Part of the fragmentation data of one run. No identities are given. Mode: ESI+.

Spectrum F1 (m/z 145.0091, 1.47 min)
122.0191 : 999, 121.9933 : 335, 145.0092 : 244
103.9826 : 157, 117.0394 : 102, 140.0039 : 100
78.9970 : 97, 60.9866 : 95, 97.0074 : 79
99.0031 : 58

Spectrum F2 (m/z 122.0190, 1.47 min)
122.0190 : 999, 97.0075 : 154, 78.9969 : 148
60.9867 : 106, 99.0031 : 106, 80.9925 : 64
104.0080 : 60, 62.9822 : 8, 70.0866 : 6

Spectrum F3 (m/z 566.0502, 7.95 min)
107.9667 : 999, 481.0735 : 730, 566.0491 : 168
503.0534 : 157

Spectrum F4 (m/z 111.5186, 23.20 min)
89.0018 : 999, 88.0042 : 856, 98.0071 : 387
97.0094 : 332, 79.9964 : 105, 78.9987 : 65
57.9350 : 61

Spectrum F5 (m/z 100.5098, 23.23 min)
89.0018 : 999, 98.0071 : 351, 59.9304 : 127
79.9965 : 76, 76.9329 : 42

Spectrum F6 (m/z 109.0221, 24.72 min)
86.0062 : 999, 77.0009 : 233, 95.0115 : 72
88.9522 : 51, 106.9627 : 45

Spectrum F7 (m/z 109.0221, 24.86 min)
86.0063 : 999, 77.0010 : 226, 95.0115 : 56
88.9522 : 50

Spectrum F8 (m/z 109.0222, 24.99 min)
86.0062 : 999, 77.0010 : 231, 95.0115 : 76
88.9522 : 55

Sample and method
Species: Camellia sinensis with Eurotium cristatum
Run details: setting: 25 C fermentation temperature; medium: 13% initial moisture
Study: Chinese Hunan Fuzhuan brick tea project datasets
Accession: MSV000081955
